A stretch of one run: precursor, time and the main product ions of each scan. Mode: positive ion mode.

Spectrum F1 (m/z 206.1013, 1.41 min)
strong (>30%): 146.0602 188.0719
medium (5-30%): 117.0582 118.0864 130.0671 132.0797 143.0725 159.0863 164.0426 182.9973
weak (<5%): 99.9871 115.0537 117.0406 118.0678 122.9586 144.0671 145.0827 146.0378 147.0407 160.0808 182.1063 189.0789

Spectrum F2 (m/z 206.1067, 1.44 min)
strong (>30%): 146.0595 188.0715
medium (5-30%): 118.0642 123.1211 132.0787 143.0771 144.0851 159.0909 194.0772
weak (<5%): 84.9608 117.0647 119.0735 134.0417 138.8855 142.0606 147.0105 147.0649 160.0781 170.0630 189.0768 190.0677

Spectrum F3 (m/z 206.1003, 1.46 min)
strong (>30%): 146.0609 188.0719
medium (5-30%): 118.0667 130.0645 132.0842 144.0808 189.0723
weak (<5%): 129.0648 142.0671 182.1133 188.9978 206.1002

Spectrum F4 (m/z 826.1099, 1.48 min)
strong (>30%): 205.0970 622.0349 623.0383
medium (5-30%): 144.0772 147.0639 159.0949 188.0692 189.0767 207.1121 288.9542 351.9567 399.4565 422.0092 465.8474 470.9613 540.0011 550.8851 602.0222 621.9636 646.0870 751.8330 792.9615

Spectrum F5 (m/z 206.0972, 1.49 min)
strong (>30%): 188.0706
medium (5-30%): 143.0753 144.0797 146.0610 147.0644 159.0913 170.0599 189.0744
weak (<5%): 117.0544 118.0660 132.0813 206.1002

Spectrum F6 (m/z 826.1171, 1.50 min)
strong (>30%): 205.0976 622.0295
medium (5-30%): 188.0712 209.0214 221.9402 358.9402 414.7372 436.3594 475.9889 541.0154 621.9310 623.0336 754.2078 784.3047
weak (<5%): 250.9803 262.8889 372.9448 395.8694 453.1924 621.8984 719.0413 739.9204

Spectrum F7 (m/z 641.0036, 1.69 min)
strong (>30%): 115.0353 195.0029 253.9697 285.7979 287.9443 324.9378 333.9622 344.8307 351.9591 371.9738 373.9864 414.0192 471.2302 500.9491 522.0047 535.7881 549.9403 602.0195 622.0215 640.9955
medium (5-30%): 296.9368 389.0586

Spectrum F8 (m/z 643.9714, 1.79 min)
strong (>30%): 206.0840 436.9924 455.0613 491.9642 550.0317 602.0356 630.0997 641.0057 641.2773 641.4970
medium (5-30%): 241.1199 267.9569 274.9347 401.1122 428.0122 444.9273 484.8853 499.9959 561.4974 582.0079 607.0494 642.1585

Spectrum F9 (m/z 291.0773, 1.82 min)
strong (>30%): 289.0885
medium (5-30%): 115.0063 128.0737 138.8231 159.0431 177.0422 184.0787 187.0418 188.0680 189.0181 189.0420 195.0528 196.1359 202.0574 219.0561 221.0697 231.0639 231.0829 231.1461 235.9975 271.1039 272.1804

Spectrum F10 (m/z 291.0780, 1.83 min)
strong (>30%): 289.0905 291.0785
medium (5-30%): 151.0293 177.0426 207.0516 221.0739 251.0832 265.0912 271.8793 280.1382
weak (<5%): 122.0982 145.0197 175.0891 184.1236 189.0471 198.0741 208.1087 218.0624 243.1692 288.0941 289.0442 289.1773

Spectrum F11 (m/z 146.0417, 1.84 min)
strong (>30%): 126.0434 146.0402
medium (5-30%): 88.9917 98.0125 100.9919 103.0417 112.9826 113.0382 113.1053 113.1272 114.9715 115.9873 117.0398 119.0364 122.0400 124.0275 129.0307 133.0358 134.9475 135.0494 142.0188 142.0365

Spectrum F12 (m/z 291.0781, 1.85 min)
strong (>30%): 289.0885 291.0808
medium (5-30%): 133.0174 177.0437 195.0509 221.0684 231.0877 265.0929
weak (<5%): 114.9465 129.0200 163.0199 178.0432 207.0552 231.0557 275.2641

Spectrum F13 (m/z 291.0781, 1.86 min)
strong (>30%): 289.0904 291.0805
medium (5-30%): 203.0771 231.0819 265.0834 289.1862
weak (<5%): 133.0160 167.0662 177.0410 195.0451 213.0553 239.0363 247.0838 274.1563 276.9126

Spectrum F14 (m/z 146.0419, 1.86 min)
strong (>30%): 126.0442 133.0355 146.0421
medium (5-30%): 90.9487 96.9983 100.0311 113.0378 114.9699 115.0062 121.9685 122.0197 135.0487 141.0483
weak (<5%): 142.0203

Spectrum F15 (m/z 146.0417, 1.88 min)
strong (>30%): 146.0410
medium (5-30%): 88.9927 89.0637 103.0407 112.1154 113.0330 114.9691 116.0260 117.0383 122.0273 126.0427 131.9588 132.0461 132.9848 133.0311 135.0509 136.9552 142.0426

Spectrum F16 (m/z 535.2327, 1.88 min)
strong (>30%): 297.0912
medium (5-30%): 261.1281 298.0971

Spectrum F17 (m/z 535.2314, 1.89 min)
strong (>30%): 297.0922
medium (5-30%): 261.1336 298.0971
weak (<5%): 297.0480 305.9747

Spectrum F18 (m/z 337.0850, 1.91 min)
strong (>30%): 291.0743
medium (5-30%): 133.0189 159.0419 177.0432 189.0437 221.0715 247.0854 265.0880 278.8305
weak (<5%): 139.9613 140.0699 160.0366 188.0684 196.0341 196.0827 232.0746 255.0675 260.1147 293.0675 295.1985 315.0092 331.1237

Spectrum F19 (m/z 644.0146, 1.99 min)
strong (>30%): 644.0102
medium (5-30%): 268.9961 298.0183 532.0923 562.0049 599.1061 600.9487 602.0173 603.0040 641.0253 641.5144
weak (<5%): 183.0772 206.9983 308.9978 442.8834 459.9857 497.1873 517.9991 519.9999 598.8246 599.8643 624.3629

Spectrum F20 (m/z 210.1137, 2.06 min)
strong (>30%): 89.0621 95.0837 96.0454 103.0751 112.0758 142.9579 146.9937 147.1181 148.0784 149.0282 152.0360 163.9386 164.0759 166.0084 179.9284 187.0889 188.0721 191.9327 192.1040 193.1180 195.1222
medium (5-30%): 123.1239

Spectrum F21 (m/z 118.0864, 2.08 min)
strong (>30%): 118.0868
medium (5-30%): 106.0211

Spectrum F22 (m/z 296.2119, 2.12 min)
strong (>30%): 296.2102
medium (5-30%): 101.0030 109.1027 151.0741 161.1016 163.1271 166.0850 181.0795 191.1158 201.1380 205.1362 219.1449 237.1611 238.7998 239.2669 249.0344 250.9381 254.1532 262.1534 280.1093 280.1698 281.0539

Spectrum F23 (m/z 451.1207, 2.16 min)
strong (>30%): 451.1252
medium (5-30%): 130.0771 171.0081 192.1766 204.0171 226.0717 232.1132 244.0981 252.0277 259.0357 280.0481 289.0453 293.0696 294.0485 296.1016 299.0779 331.1760 342.1304 359.1017 370.0548 412.1953 428.9942

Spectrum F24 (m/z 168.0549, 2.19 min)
strong (>30%): 168.0550
medium (5-30%): 126.0442 139.0525 148.0580
weak (<5%): 84.9614 91.0240 104.0328 113.0355 114.9743 117.0377 118.9664 133.0199 135.0484 139.1823 144.9823 145.0172 146.0078 146.0405 149.0284 150.0604 155.0468 163.0315

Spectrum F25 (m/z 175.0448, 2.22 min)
strong (>30%): 175.0449
medium (5-30%): 126.0452 133.0346 146.0418 155.0473
weak (<5%): 87.0456 90.0581 94.0535 98.0105 100.9908 114.1181 114.9725 115.0059 124.0282 132.1010 135.0516 142.0397 147.0441 147.8248 150.0151 156.0458 157.9092

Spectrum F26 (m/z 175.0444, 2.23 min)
strong (>30%): 146.0423 175.0443
medium (5-30%): 98.0146 133.0328 155.0475
weak (<5%): 97.0062 111.9686 115.0028 122.0439 124.0355 126.0428 128.0820 145.0182 154.0499 157.0217 157.1013 163.0286 168.9950

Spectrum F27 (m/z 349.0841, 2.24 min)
strong (>30%): 349.0836
medium (5-30%): 124.9941 151.0291 159.0348 175.0310 177.0482 189.0466 195.0533 201.0461 221.0682 224.0042 251.0798 259.0556 291.0753 291.2198 314.0994 331.1246 347.1593
weak (<5%): 133.0187 230.1048 237.1342 313.1899

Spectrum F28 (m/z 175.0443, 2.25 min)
strong (>30%): 175.0444
medium (5-30%): 82.0190 93.0115 98.0096 122.0695 124.0278 126.0434 133.0347 145.0168 146.0440 155.0421 169.9473
weak (<5%): 99.0760 117.8701 126.9999 143.0800 158.0900 163.0277

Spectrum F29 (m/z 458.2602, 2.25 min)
strong (>30%): 458.2587
medium (5-30%): 121.0988 132.0649 167.0833 168.9733 179.0836 192.0675 208.0761 215.1463 226.1642 241.1466 255.1021 258.9971 282.1256 287.1756 292.8771 293.1354 333.1336 344.1142 355.1663 402.0369 455.1838

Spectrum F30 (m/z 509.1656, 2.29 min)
strong (>30%): 509.1672
medium (5-30%): 228.2005 327.1989 328.2022 349.1826 351.1224 367.2015 490.1952 507.1596 507.2171
weak (<5%): 116.0704 131.0725 151.0388 163.0286 167.0115 194.0068 228.0712 269.0105 304.9156 354.2010 411.1812 445.1556

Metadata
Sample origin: Homo sapiens
Instrument: maXis impact HD
Preparation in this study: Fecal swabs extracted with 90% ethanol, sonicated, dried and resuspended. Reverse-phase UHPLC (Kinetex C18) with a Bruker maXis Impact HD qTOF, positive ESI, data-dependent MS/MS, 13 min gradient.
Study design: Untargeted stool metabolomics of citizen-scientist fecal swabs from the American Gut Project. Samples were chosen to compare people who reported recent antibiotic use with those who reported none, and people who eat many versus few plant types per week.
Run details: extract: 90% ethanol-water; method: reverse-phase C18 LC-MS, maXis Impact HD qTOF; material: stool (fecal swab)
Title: American Gut Phase 1 - Metabolomics
Tags: human, stool, fecal, metabolome
Accession: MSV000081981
